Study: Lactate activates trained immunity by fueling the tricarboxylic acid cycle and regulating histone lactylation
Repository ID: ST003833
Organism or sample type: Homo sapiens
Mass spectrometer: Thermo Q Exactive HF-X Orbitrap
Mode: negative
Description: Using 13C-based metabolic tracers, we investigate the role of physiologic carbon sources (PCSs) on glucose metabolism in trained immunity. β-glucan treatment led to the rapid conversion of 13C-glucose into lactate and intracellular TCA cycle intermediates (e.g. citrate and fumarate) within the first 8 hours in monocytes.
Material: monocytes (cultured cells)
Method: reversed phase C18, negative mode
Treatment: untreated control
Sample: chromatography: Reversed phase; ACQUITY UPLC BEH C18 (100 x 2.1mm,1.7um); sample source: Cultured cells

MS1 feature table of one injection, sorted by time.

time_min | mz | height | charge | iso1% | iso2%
9.66 | 938.5444 | 5.7e3 | - | - | -
9.68 | 1018.6051 | 2.0e4 | - | - | -
9.68 | 906.5392 | 1.4e4 | 1 | 68 | -
9.68 | 696.2973 | 4.2e3 | - | - | -
9.68 | 867.6022 | 3.5e3 | - | - | -
9.69 | 765.5414 | 2.8e4 | - | - | -
9.69 | 1002.5742 | 1.5e4 | - | - | -
9.69 | 1048.5545 | 6.4e3 | - | - | -
9.69 | 929.5755 | 5.3e3 | - | - | -
9.69 | 758.2681 | 4.7e3 | - | - | -
9.70 | 770.4171 | 1.3e4 | - | - | -
9.70 | 786.4105 | 8.9e3 | 1 | 58 | -
9.70 | 977.5659 | 5.2e3 | - | - | -
9.72 | 640.3298 | 2.1e4 | 1 | 66 | -
9.72 | 886.5378 | 1.9e4 | 1 | 63 | -
9.72 | 664.3861 | 1.3e4 | 1 | 47 | -
9.72 | 1004.6070 | 1.1e4 | - | - | -
9.72 | 792.2993 | 8.5e3 | - | - | -
9.72 | 1032.5399 | 6.0e3 | - | - | -
9.72 | 858.5365 | 5.0e3 | - | - | -
9.72 | 673.3638 | 4.9e3 | - | - | -
9.72 | 858.5138 | 4.8e3 | - | - | -
9.72 | 800.4265 | 4.0e3 | - | - | -
9.73 | 645.2466 | 2.0e4 | - | - | -
9.73 | 943.7907 | 1.9e4 | - | - | -
9.73 | 729.3819 | 1.9e4 | 1 | 34 | -
9.73 | 707.5000 | 1.7e4 | - | - | -
9.73 | 909.5400 | 1.3e4 | - | - | -
9.73 | 885.5405 | 1.2e4 | - | - | -
9.73 | 701.3565 | 1.0e4 | - | - | -
9.74 | 995.5483 | 3.0e4 | 1 | 63 | -
9.74 | 895.5265 | 2.3e4 | 1 | 82 | 23
9.74 | 1030.5468 | 1.9e4 | - | - | -
9.74 | 893.5314 | 1.7e4 | - | - | -
9.74 | 971.5487 | 1.7e4 | 1 | 69 | 30
9.74 | 715.4102 | 1.4e4 | - | - | -
9.74 | 670.3402 | 1.2e4 | 1 | 36 | -
9.74 | 924.5860 | 9.9e3 | - | - | -
9.74 | 720.3183 | 9.2e3 | - | - | -
9.74 | 690.3072 | 9.1e3 | - | - | -
9.74 | 849.5556 | 8.5e3 | - | - | -
9.74 | 864.5807 | 7.0e3 | - | - | -
9.74 | 914.5471 | 5.8e3 | - | - | -
9.74 | 947.5550 | 5.4e3 | - | - | -
9.74 | 1012.5169 | 4.1e3 | - | - | -
9.74 | 970.5364 | 3.5e3 | - | - | -
9.74 | 721.3815 | 3.0e3 | - | - | -
9.76 | 769.3848 | 1.3e4 | 1 | 47 | -
9.76 | 955.5935 | 1.0e4 | 1 | 47 | -
9.76 | 692.3470 | 8.8e3 | - | - | -
9.76 | 784.5562 | 5.4e3 | - | - | -
9.76 | 815.4768 | 2.7e3 | - | - | -
9.77 | 1026.6106 | 1.9e4 | - | - | -
9.77 | 1022.5895 | 1.3e4 | 1 | 61 | -
9.77 | 1005.6046 | 1.2e4 | - | - | -
9.77 | 746.4298 | 2.7e3 | - | - | -
9.78 | 690.4040 | 2.0e4 | 1 | 41 | -
9.78 | 962.5632 | 1.2e4 | 1 | 56 | -
9.78 | 920.6075 | 6.2e3 | - | - | -
9.80 | 844.5569 | 2.8e4 | 1 | 54 | -
9.80 | 647.5112 | 2.6e4 | 1 | 47 | -
9.80 | 924.5524 | 2.0e4 | 1 | 48 | -
9.80 | 650.3348 | 1.3e4 | - | - | -
9.80 | 657.4956 | 1.1e4 | - | - | -
9.80 | 998.5923 | 6.3e3 | - | - | -
9.80 | 661.4906 | 5.6e3 | - | - | -
9.81 | 820.5550 | 3.2e4 | - | - | -
9.81 | 836.5324 | 1.6e4 | 1 | 57 | -
9.81 | 947.7643 | 1.5e4 | 1 | 55 | -
9.81 | 664.3503 | 1.5e4 | - | - | -
9.81 | 910.5873 | 1.3e4 | 1 | 52 | -
9.81 | 884.5892 | 1.0e4 | - | - | -
9.81 | 1023.5524 | 1.0e4 | - | - | -
9.81 | 752.4058 | 1.0e4 | - | - | -
9.81 | 892.5782 | 9.6e3 | 1 | 54 | -
9.81 | 826.4410 | 7.1e3 | - | - | -
9.81 | 714.5128 | 6.0e3 | - | - | -
9.81 | 907.5947 | 5.7e3 | - | - | -
9.81 | 796.4313 | 4.8e3 | - | - | -
9.81 | 808.4311 | 4.2e3 | - | - | -
9.82 | 796.5551 | 2.1e4 | - | - | -
9.82 | 724.3107 | 1.7e4 | - | - | -
9.82 | 974.5907 | 1.5e4 | - | - | -
9.82 | 697.6223 | 1.4e4 | 1 | 46 | -
9.82 | 784.4303 | 1.2e4 | - | - | -
9.82 | 848.5510 | 1.1e4 | - | - | -
9.82 | 776.4950 | 8.8e3 | - | - | -
9.82 | 906.5931 | 5.6e3 | - | - | -
9.84 | 698.3933 | 2.8e4 | - | - | -
9.84 | 687.4748 | 1.8e4 | - | - | -
9.84 | 746.3928 | 1.4e4 | 1 | 34 | -
9.84 | 665.2958 | 7.8e3 | - | - | -
9.84 | 810.4467 | 6.6e3 | - | - | -
9.86 | 736.4086 | 2.4e4 | 1 | 33 | -
9.86 | 1005.8076 | 2.3e4 | - | - | -
9.86 | 854.5619 | 2.3e4 | 1 | 48 | -
9.86 | 856.5150 | 2.2e4 | - | - | -
9.86 | 872.4632 | 1.9e4 | 1 | 44 | -
9.86 | 735.5682 | 1.6e4 | - | - | -
9.86 | 691.5071 | 1.5e4 | - | - | -
9.86 | 696.3779 | 1.5e4 | - | - | -
9.86 | 695.5464 | 1.3e4 | - | - | -
9.86 | 925.5853 | 1.3e4 | - | - | -
9.86 | 943.7952 | 1.2e4 | - | - | -
9.86 | 878.5057 | 1.1e4 | 1 | 54 | -
9.86 | 647.5316 | 1.1e4 | - | - | -
9.86 | 888.4575 | 9.0e3 | - | - | -
9.86 | 876.4948 | 8.7e3 | - | - | -
9.86 | 775.5016 | 7.7e3 | - | - | -
9.86 | 776.4052 | 5.8e3 | - | - | -
9.89 | 674.3728 | 3.1e4 | 1 | 34 | -
9.89 | 690.3679 | 3.0e4 | - | - | -
9.89 | 704.3829 | 2.6e4 | 1 | 47 | -
9.89 | 874.4792 | 2.4e4 | 1 | 59 | -
9.89 | 688.3524 | 2.0e4 | - | - | -
9.89 | 722.3932 | 1.9e4 | - | - | -
9.89 | 750.5142 | 1.5e4 | - | - | -
9.89 | 946.5373 | 1.3e4 | 1 | 56 | -
9.89 | 792.4353 | 1.3e4 | - | - | -
9.89 | 702.3672 | 1.2e4 | - | - | -
9.89 | 652.3509 | 1.1e4 | - | - | -
9.89 | 890.4735 | 1.1e4 | - | - | -
9.89 | 758.5406 | 1.0e4 | - | - | -
9.89 | 763.4741 | 1.0e4 | - | - | -
9.89 | 790.4200 | 9.5e3 | - | - | -
9.89 | 815.4933 | 9.4e3 | - | - | -
9.89 | 711.5388 | 6.9e3 | - | - | -
9.89 | 764.4050 | 6.7e3 | - | - | -
9.89 | 896.4615 | 6.6e3 | - | - | -
9.89 | 903.5120 | 6.1e3 | - | - | -
9.92 | 944.5715 | 2.8e4 | 1 | 60 | -
9.92 | 817.5252 | 2.7e4 | - | - | -
9.92 | 786.5146 | 2.1e4 | 1 | 63 | -
9.92 | 746.4690 | 1.6e4 | 1 | 49 | -
9.92 | 899.4806 | 1.2e4 | - | - | -
9.92 | 859.5395 | 1.1e4 | - | - | -
9.92 | 734.3931 | 1.1e4 | - | - | -
9.92 | 854.4529 | 1.0e4 | - | - | -
9.92 | 922.5471 | 1.0e4 | - | - | -
9.92 | 764.5221 | 8.7e3 | - | - | -
9.92 | 944.5215 | 8.7e3 | - | - | -
9.92 | 786.4256 | 8.4e3 | - | - | -
9.92 | 918.5040 | 7.6e3 | - | - | -
9.92 | 766.4205 | 7.5e3 | - | - | -
9.92 | 954.5430 | 7.3e3 | - | - | -
9.92 | 818.4519 | 7.1e3 | - | - | -
9.95 | 678.3677 | 2.9e4 | - | - | -
9.95 | 834.5710 | 1.8e4 | - | - | -
9.95 | 1002.5545 | 1.6e4 | - | - | -
9.95 | 776.4413 | 1.3e4 | - | - | -
9.95 | 646.3401 | 1.1e4 | - | - | -
9.95 | 745.4172 | 6.2e3 | - | - | -
9.98 | 640.3509 | 3.1e4 | - | - | -
9.98 | 731.5521 | 3.0e4 | - | - | -
9.98 | 723.5399 | 1.6e4 | - | - | -
9.98 | 724.4091 | 1.1e4 | - | - | -
10.01 | 798.5353 | 3.2e4 | - | - | -
10.01 | 688.3883 | 2.4e4 | 1 | 42 | -
10.01 | 720.4144 | 2.1e4 | - | - | -
10.01 | 762.4263 | 2.0e4 | - | - | -
10.01 | 686.3731 | 1.9e4 | - | - | -
10.01 | 838.4592 | 1.2e4 | - | - | -
10.01 | 712.3890 | 1.1e4 | - | - | -
10.01 | 804.5601 | 9.9e3 | - | - | -
10.01 | 800.4419 | 9.8e3 | - | - | -
10.01 | 774.4258 | 8.9e3 | - | - | -
10.01 | 914.5113 | 8.4e3 | - | - | -
10.04 | 706.3990 | 2.7e4 | - | - | -
10.04 | 846.5933 | 2.3e4 | 1 | 48 | -
10.04 | 874.6007 | 2.1e4 | - | - | -
10.04 | 881.5515 | 1.9e4 | - | - | -
10.04 | 700.3882 | 1.9e4 | - | - | -
10.04 | 708.5574 | 1.8e4 | - | - | -
10.04 | 858.5354 | 1.7e4 | - | - | -
10.04 | 880.4684 | 1.7e4 | - | - | -
10.04 | 696.4144 | 1.6e4 | - | - | -
10.04 | 654.3666 | 1.5e4 | - | - | -
10.04 | 823.5360 | 1.4e4 | - | - | -
10.04 | 744.4145 | 1.3e4 | - | - | -
10.04 | 672.3553 | 1.3e4 | - | - | -
10.04 | 716.5070 | 1.3e4 | - | - | -
10.04 | 805.5453 | 1.3e4 | - | - | -
10.04 | 750.4264 | 1.2e4 | - | - | -
10.04 | 865.4756 | 1.1e4 | - | - | -
10.04 | 690.5132 | 1.1e4 | - | - | -
10.04 | 748.4954 | 1.1e4 | - | - | -
10.04 | 888.4947 | 9.9e3 | - | - | -
10.04 | 932.5561 | 9.1e3 | - | - | -
10.04 | 715.5809 | 8.1e3 | - | - | -
10.07 | 842.5402 | 2.0e4 | - | - | -
10.07 | 1032.5639 | 1.6e4 | 1 | 79 | -
10.07 | 716.3806 | 1.6e4 | - | - | -
10.07 | 770.4314 | 1.1e4 | - | - | -
10.07 | 904.6131 | 1.1e4 | - | - | -
10.07 | 779.5484 | 1.1e4 | - | - | -
10.07 | 803.5479 | 1.0e4 | - | - | -
10.10 | 666.4021 | 2.8e4 | - | - | -
10.10 | 866.5410 | 2.6e4 | - | - | -
10.14 | 722.5477 | 2.8e4 | - | - | -
10.14 | 886.5883 | 1.9e4 | - | - | -
